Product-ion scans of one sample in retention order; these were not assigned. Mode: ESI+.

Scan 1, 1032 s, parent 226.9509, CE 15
188.916	100
150.919	82
202.079	67
132.906	53
158.924	44
149.906	33

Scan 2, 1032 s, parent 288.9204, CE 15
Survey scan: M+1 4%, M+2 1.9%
243.062	100
172.867	100
212.873	95
247.881	73
222.761	66
166.933	63
249.880	63
172.859	59
112.897	51
248.892	49

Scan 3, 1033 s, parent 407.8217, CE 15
264.802	100
326.804	83
327.803	40
282.807	36
203.852	36
293.803	28
206.926	28
265.832	25
295.782	25
282.814	24

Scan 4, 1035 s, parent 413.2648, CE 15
355.809	100
255.927	99
136.064	61
265.804	61
247.844	58
388.431	56
277.856	55
304.765	55
290.209	51
294.849	51

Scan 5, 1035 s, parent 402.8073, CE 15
216.188	100
277.820	75
309.166	56
266.807	51
295.810	51
227.796	48
252.809	45
267.821	44
320.755	42
210.246	38

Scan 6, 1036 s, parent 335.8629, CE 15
233.862	100
150.917	98
206.900	86
182.929	78
297.888	75
273.800	71
187.829	69
234.868	68
224.912	65
277.835	63

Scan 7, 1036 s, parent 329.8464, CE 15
217.843	100
249.831	84
240.879	47
189.875	38
295.278	38
132.903	37
167.872	35
158.924	33
155.087	30
190.833	25

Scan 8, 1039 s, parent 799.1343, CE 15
526.769	100
486.696	96
491.859	96
639.803	89
713.623	74
669.623	68
509.934	66
437.406	64
244.892	58
625.315	57

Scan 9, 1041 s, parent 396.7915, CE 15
244.791	100
243.867	58
253.867	54
284.890	51
249.834	49
267.840	48
195.030	48
248.829	35
198.774	33
335.797	33

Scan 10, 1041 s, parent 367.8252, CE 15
311.836	100
125.998	95
204.838	91
200.964	81
114.910	66
204.829	62
292.776	61
185.100	56
233.833	53
237.877	52

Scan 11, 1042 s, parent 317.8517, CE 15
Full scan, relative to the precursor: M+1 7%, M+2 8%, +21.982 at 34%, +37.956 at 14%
180.894	100
211.845	82
188.858	61
129.072	57
234.119	55
104.102	53
198.953	51
215.828	51
273.862	51
304.365	49

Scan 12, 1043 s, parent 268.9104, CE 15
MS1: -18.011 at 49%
187.126	100
156.889	68
201.876	68
144.865	55
192.874	55
189.953	49
193.238	48
211.884	43
136.932	42
192.863	38

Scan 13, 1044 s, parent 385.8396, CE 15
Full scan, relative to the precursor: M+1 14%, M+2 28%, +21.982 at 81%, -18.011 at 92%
254.845	100
256.852	89
265.800	69
282.813	57
202.831	54
246.888	53
285.784	49
224.912	44
286.864	44
238.892	42

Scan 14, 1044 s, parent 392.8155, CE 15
333.798	100
258.832	93
359.251	82
244.803	70
212.822	61
188.863	60
342.782	60
306.857	58
294.798	57
209.872	55

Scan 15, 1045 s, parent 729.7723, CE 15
687.199	100
627.591	42
664.155	39
533.857	38
267.716	33
612.248	32
507.939	31
632.663	30
627.672	29
468.702	27

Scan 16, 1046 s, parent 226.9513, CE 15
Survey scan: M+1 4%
131.639	100
183.037	71
209.592	60
200.064	19
155.320	17
117.916	16
109.375	15
107.323	14

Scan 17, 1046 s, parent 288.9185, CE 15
251.298	100
132.905	94
210.867	84
156.915	74
162.910	57
172.863	56
206.903	55
129.906	51
159.032	45
128.871	38

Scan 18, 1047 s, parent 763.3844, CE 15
715.763	100
590.662	98
672.065	98
621.606	90
110.083	88
187.149	85
447.689	80
540.681	80
621.588	77
646.555	75

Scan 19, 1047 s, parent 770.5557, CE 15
269.052	100
474.047	57
617.363	51
485.398	49
419.719	46
499.732	39
521.747	39
542.573	37
548.791	37
618.645	36

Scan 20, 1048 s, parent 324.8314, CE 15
204.833	100
160.934	69
189.872	69
205.843	63
195.889	58
237.877	56
220.901	47
118.074	42
237.824	40
227.880	33

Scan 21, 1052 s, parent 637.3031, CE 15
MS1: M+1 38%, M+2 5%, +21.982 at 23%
535.141	100
173.079	72
338.800	72
428.679	69
391.483	57
475.836	51
376.769	48
379.838	48
458.751	48
408.777	46

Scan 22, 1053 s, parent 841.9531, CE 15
566.605	100
559.709	69
715.816	69
661.692	68
776.372	59
825.530	54
540.648	51
774.947	46
829.495	46
158.963	44

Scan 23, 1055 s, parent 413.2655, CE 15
273.294	100
204.836	92
357.803	90
260.767	88
195.157	86
320.814	76
265.807	73
326.797	71
357.791	69
264.800	66

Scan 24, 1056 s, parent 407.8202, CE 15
282.810	100
325.805	93
270.818	84
264.800	79
316.815	78
277.840	72
143.963	68
321.828	65
128.874	61
282.818	60

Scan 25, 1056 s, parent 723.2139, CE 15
502.227	100
428.104	94
701.556	81
640.463	69
636.841	68
565.706	65
636.624	60
450.713	56
444.701	53
677.620	53

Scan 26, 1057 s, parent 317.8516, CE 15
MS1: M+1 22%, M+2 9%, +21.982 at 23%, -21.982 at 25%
152.898	100
115.927	96
260.836	80
142.888	77
276.844	67
142.932	65
150.919	65
184.155	63
275.141	61
172.870	57

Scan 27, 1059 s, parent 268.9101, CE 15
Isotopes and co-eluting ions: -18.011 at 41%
198.933	100
192.873	46
202.894	43
136.902	42
193.898	35
233.870	32
199.932	28
178.907	27
209.874	27
111.013	25

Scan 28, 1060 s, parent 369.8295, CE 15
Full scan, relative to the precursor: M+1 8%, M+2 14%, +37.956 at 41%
325.848	100
318.337	97
351.019	88
206.826	86
257.851	83
340.802	83
290.812	78
259.893	76
324.835	71
226.857	64

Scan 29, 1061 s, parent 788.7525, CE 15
709.619	100
673.699	80
634.651	78
322.180	74
627.870	68
688.361	66
664.816	58
645.740	55
770.373	55
549.743	54

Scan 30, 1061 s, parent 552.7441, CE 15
426.728	100
136.067	90
496.409	88
264.996	83
136.062	78
489.759	75
364.363	72
240.885	69
517.712	67
416.747	64

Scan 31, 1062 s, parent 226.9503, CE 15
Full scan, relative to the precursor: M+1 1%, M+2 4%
146.936	100
146.097	69
225.283	68
127.922	68

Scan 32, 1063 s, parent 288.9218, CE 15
212.871	100
175.072	65
229.879	55
200.891	49
172.864	41
128.873	39
204.832	36
111.891	32
202.883	30
186.878	29

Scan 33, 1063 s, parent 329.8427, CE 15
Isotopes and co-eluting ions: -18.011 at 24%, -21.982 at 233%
232.829	100
270.842	51
112.918	42
284.943	40
240.874	36
227.053	31
182.859	30
288.856	28
251.821	27
206.847	27

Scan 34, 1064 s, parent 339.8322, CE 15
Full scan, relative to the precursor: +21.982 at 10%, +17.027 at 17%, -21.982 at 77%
222.044	100
261.859	73
298.863	73
255.840	65
144.868	63
277.820	62
206.898	58
140.956	57
187.832	56
203.884	54

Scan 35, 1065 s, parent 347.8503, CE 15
204.833	100
205.834	25
204.839	23
136.062	22
266.834	21
222.842	16
206.827	16
249.840	14
273.331	12
310.804	12

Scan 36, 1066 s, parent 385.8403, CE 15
254.844	100
184.890	42
306.995	39
327.181	34
267.795	31
366.786	27
294.802	26
280.199	26
341.832	24
212.859	24

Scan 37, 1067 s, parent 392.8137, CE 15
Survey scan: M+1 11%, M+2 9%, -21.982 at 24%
288.786	100
159.058	62
156.892	60
352.853	56
263.173	52
196.950	51
116.894	51
188.822	49
264.836	49
286.797	45

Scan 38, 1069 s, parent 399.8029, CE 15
340.818	100
184.844	91
301.805	84
265.822	79
291.876	71
176.006	57
277.837	57
364.760	55
186.923	53
195.126	53

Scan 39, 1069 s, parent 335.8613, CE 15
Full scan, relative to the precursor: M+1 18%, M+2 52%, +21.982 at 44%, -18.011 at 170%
255.854	100
197.156	83
252.862	69
204.835	65
222.849	57
223.850	57
224.912	55
206.825	52
164.928	50
335.865	50

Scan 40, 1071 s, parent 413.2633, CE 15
204.834	100
265.811	53
267.812	43
311.791	41
271.877	36
164.945	35
319.859	33
373.804	32
262.795	32
240.812	31

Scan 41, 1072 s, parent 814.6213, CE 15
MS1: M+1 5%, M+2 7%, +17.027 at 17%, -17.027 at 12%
555.218	100
613.698	80
129.106	75
762.548	64
792.214	61
395.958	59
547.704	59
727.181	55
398.167	54
586.764	54

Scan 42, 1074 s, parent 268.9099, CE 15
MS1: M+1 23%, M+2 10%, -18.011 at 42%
189.874	100
145.101	94
252.941	91
209.870	88
231.871	88
123.067	72
192.874	66
198.951	56
210.875	53
228.119	53

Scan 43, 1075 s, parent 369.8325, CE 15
300.899	100
136.062	94
249.836	94
331.005	94
310.759	92
312.793	89
324.839	81
206.822	78
246.835	78
256.854	78

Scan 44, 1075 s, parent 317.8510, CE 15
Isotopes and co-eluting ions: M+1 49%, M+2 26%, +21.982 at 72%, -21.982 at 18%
144.870	100
245.840	75
206.822	62
253.842	61
232.836	59
191.831	59
193.840	59
195.061	46
127.865	43
216.831	43

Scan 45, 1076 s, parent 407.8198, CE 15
264.806	100
283.818	84
318.797	71
330.773	62
281.799	55
204.834	51
220.898	51
323.807	51
257.839	49
246.804	46

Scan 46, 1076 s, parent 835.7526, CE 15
551.629	100
359.873	87
657.456	80
684.594	59
229.137	54
643.678	52
612.678	51
361.133	44
735.726	44
346.047	39

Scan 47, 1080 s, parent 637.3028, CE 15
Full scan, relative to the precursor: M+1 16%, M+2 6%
452.009	100
508.209	93
184.921	87
288.818	82
229.892	76
622.202	76
486.763	69
408.737	67
447.740	62
537.067	60

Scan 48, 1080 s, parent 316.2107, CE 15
215.834	100
189.831	80
175.832	75
213.841	66
239.829	66
223.834	59
212.840	55
249.831	53
198.013	50
212.919	48

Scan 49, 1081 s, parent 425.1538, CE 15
326.798	100
218.902	41
232.084	39
334.761	33
243.809	32
324.806	32
298.808	28
380.834	28
363.783	27
277.766	25

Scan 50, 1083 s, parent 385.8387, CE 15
285.858	100
323.828	97
212.854	64
172.861	61
129.005	57
353.794	56
269.856	54
196.877	53
200.914	53
202.830	51

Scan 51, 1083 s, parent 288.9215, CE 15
132.905	100
186.920	100
112.904	84
172.863	76
113.908	62
119.033	60
206.906	56
190.975	49
190.931	42
170.872	40

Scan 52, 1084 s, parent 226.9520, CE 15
132.907	100
112.902	76
182.100	76
213.766	68
169.868	60

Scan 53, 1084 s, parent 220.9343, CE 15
173.926	100
209.285	83
191.538	27

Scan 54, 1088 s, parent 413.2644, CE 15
265.805	100
204.829	55
280.791	50
278.758	47
108.045	45
204.837	45
283.817	40
225.081	34
315.824	33
160.930	32

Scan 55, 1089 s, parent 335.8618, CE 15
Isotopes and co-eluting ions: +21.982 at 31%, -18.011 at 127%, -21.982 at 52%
171.857	100
190.832	100
224.912	94
138.916	89
232.872	89
164.927	85
139.929	83
254.844	83
192.891	79
248.833	77

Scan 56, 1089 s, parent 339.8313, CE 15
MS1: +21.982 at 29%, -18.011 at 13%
131.042	100
276.829	93
195.825	77
230.824	52
250.842	52
199.860	51
210.850	51
178.840	42
282.854	42
168.814	41

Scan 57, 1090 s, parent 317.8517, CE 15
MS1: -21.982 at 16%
234.875	100
269.984	68
134.945	58
191.834	56
142.087	54
200.910	54
248.841	53
257.833	53
178.828	51
149.914	49

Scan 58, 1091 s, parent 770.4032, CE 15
524.655	100
168.851	96
266.713	96
468.741	63
571.156	63
598.298	63
591.666	59
707.036	59
478.684	57
299.108	51

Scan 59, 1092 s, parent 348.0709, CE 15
204.833	100
266.833	32
136.063	31
222.846	14
251.834	12
140.108	11
144.985	10
220.831	9
220.855	9
249.848	8

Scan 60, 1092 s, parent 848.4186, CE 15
468.872	100
801.540	84
665.926	81
778.580	68
593.881	65
756.545	63
780.630	60
836.390	56
813.741	54
498.916	53

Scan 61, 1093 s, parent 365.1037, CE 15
204.834	100
202.978	95
341.141	79
217.866	71
301.847	62
242.796	59
346.061	57
318.852	54
246.834	51
205.831	49

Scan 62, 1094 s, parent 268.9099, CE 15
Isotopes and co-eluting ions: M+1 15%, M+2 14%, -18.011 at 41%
200.968	100
226.900	57
210.886	55
192.085	47
242.102	45
211.884	42
205.855	38
195.872	32
208.115	32

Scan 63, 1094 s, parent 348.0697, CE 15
204.834	100
136.063	36
223.849	28
222.842	27
248.829	25
248.825	24
205.834	24
251.828	17
314.792	15
268.829	15

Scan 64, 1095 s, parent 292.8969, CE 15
181.204	100
188.838	94
187.823	76
188.861	76
205.100	71
171.871	68
173.893	68
187.874	68
157.092	62
258.890	59

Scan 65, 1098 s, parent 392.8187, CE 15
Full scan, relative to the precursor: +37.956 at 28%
257.849	100
145.129	94
152.996	83
211.112	60
350.839	57
305.799	54
206.868	51
225.919	51
244.933	51
290.801	51

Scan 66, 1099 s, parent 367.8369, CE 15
324.842	100
243.784	91
299.009	86
231.833	74
247.079	68
267.828	61
330.838	61
187.831	56
189.865	54
280.822	51

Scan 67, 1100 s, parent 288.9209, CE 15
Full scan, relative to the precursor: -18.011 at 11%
212.869	100
190.105	92
209.873	84
118.956	79
138.918	71
145.068	63
130.911	58
229.870	58
233.838	47
213.884	44

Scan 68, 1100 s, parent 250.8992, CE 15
155.093	100
138.963	90
165.861	79
132.904	52
167.920	52
200.926	52

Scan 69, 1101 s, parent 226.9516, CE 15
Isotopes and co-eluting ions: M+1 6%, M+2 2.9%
132.903	100
115.920	44

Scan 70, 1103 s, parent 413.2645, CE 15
204.835	100
265.809	76
356.800	57
266.803	50
264.806	44
254.787	39
256.827	39
357.809	38
234.842	37
301.142	34

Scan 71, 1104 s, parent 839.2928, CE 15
703.158	100
752.620	98
296.938	87
759.508	83
238.114	80
566.247	80
776.681	80
755.604	76
758.593	72
673.323	70

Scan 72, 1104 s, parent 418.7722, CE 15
241.796	100
334.827	85
266.845	73
356.800	66
261.838	63
208.148	53
296.805	53
248.830	51
229.806	49
148.063	49

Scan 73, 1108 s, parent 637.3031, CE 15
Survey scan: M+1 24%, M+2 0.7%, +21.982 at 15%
476.665	100
551.686	96
457.693	87
572.722	83
430.909	80
367.746	72
551.024	70
471.747	67
598.656	63
371.839	61

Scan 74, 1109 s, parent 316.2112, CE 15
254.891	100
218.820	82
168.057	78
287.816	55
208.983	48
210.980	47
136.902	47
180.897	43
215.838	43
238.865	43

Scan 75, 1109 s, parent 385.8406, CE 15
323.821	100
187.834	95
256.853	72
144.931	70
249.815	64
295.849	57
327.808	54
194.832	53
295.828	52
285.810	50

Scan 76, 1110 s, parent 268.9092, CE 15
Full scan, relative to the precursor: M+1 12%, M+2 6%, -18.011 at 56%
210.880	100
152.914	84
212.947	72
156.884	66
158.883	64
167.881	64
171.069	64
167.863	58
122.978	54
176.913	42

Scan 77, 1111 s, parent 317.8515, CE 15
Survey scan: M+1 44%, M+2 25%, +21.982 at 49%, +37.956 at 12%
272.281	100
144.869	88
233.834	85
279.231	85
229.868	83
239.854	83
308.277	76
282.825	75
237.870	56
273.109	56

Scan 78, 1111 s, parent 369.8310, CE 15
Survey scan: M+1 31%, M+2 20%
311.838	100
286.841	94
311.800	83
365.205	83
312.802	81
324.835	81
248.824	79
263.950	70
117.869	68
250.854	68

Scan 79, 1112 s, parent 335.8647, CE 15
140.961	100
273.862	94
157.920	88
236.177	69
223.850	63
150.916	62
164.937	62
189.864	60
255.850	58
213.165	54

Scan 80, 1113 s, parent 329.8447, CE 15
287.854	100
270.844	84
218.872	75
249.832	70
240.882	68
293.822	64
116.887	62
269.834	61
188.838	57
230.832	55

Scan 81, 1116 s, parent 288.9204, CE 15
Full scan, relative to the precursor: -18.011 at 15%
172.865	100
220.075	51
220.883	47
233.838	42
197.893	41
229.865	40
150.914	35
207.117	34
211.878	33
170.110	32

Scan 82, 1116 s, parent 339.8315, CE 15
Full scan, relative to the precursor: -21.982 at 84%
190.840	100
265.265	86
204.837	71
278.825	68
238.837	57
251.915	57
206.900	46
268.914	46
281.860	46
210.893	45

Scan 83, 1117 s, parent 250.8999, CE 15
208.461	100
186.311	61
186.912	56
168.923	46

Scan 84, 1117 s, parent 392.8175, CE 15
302.820	100
378.779	98
201.836	96
195.887	81
320.811	79
271.754	77
344.777	77
259.788	72
142.959	70
156.888	70

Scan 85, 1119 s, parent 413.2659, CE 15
265.809	100
204.836	61
283.818	43
327.816	37
283.801	35
262.770	28
264.796	25
355.807	24
413.262	23
260.766	21

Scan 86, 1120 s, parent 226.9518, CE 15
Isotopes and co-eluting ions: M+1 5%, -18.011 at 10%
168.921	100
194.910	92
167.918	71
185.892	71
167.872	67
149.909	66

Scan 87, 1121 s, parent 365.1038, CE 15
289.848	100
249.841	72
301.843	69
231.044	62
249.165	62
201.020	57
290.840	55
289.834	55
249.089	54
352.969	51

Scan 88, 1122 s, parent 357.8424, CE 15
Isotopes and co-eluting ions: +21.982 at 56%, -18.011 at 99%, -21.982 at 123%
249.825	100
276.826	90
254.845	87
302.788	87
204.831	85
313.860	71
321.820	71
277.827	57
214.924	56
222.781	56

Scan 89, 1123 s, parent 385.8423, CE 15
320.804	100
256.851	96
128.986	94
204.828	85
370.776	81
337.245	77
289.763	72
264.802	72
281.013	70
371.801	70

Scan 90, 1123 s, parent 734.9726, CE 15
556.744	100
725.033	97
503.736	86
654.680	81
179.976	80
556.636	78
588.660	69
525.135	67
672.594	67
718.596	67

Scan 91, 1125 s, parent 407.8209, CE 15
282.815	100
222.842	79
228.823	79
205.848	76
230.814	75
202.894	73
236.800	69
271.784	69
286.139	69
298.806	65

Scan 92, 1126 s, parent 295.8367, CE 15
171.857	100
122.954	73
172.858	68
278.912	62
189.863	60
171.862	59
236.860	52
189.869	49
240.100	45
138.978	42

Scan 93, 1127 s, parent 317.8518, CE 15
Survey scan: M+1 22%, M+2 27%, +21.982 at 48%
232.827	100
259.907	87
214.845	73
214.824	71
208.825	69
213.832	64
192.882	62
259.861	60
282.880	47
140.908	45

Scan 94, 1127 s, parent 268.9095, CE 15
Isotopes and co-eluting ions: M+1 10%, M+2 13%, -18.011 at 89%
210.878	100
187.833	62
179.902	55
171.859	41
209.869	39
178.907	36
210.796	34
223.992	33
171.966	32
214.856	30

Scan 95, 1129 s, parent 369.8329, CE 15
256.847	100
249.831	95
298.768	90
314.782	90
333.814	75
282.805	73
176.838	65
355.101	65
144.090	60
192.813	60

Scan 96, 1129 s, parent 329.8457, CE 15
249.835	100
217.838	80
287.848	75
289.845	74
199.830	68
251.803	66
249.828	50
161.905	45
232.830	44
227.879	39

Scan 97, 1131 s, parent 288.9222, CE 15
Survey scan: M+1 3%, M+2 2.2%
241.079	100
202.897	49
224.899	46
208.027	40
230.880	38
262.048	38
254.841	36
132.906	33
128.871	29
192.170	29

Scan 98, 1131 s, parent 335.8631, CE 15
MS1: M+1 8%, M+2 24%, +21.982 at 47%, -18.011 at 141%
317.852	100
113.964	76
151.992	62
274.895	62
250.834	59
260.902	54
177.096	49
206.903	49
130.911	46
262.832	46

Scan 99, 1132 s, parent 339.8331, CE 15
144.065	100
169.910	92
201.091	86
206.901	74
290.040	70
279.861	68
178.828	66
281.850	64
264.799	62
200.840	58

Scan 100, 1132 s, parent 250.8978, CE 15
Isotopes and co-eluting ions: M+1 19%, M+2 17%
201.923	100
194.901	39
191.889	37
123.846	35
118.922	33
211.928	29
145.924	27
187.831	27
204.923	27

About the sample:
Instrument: Waters SYNAPT G2-S
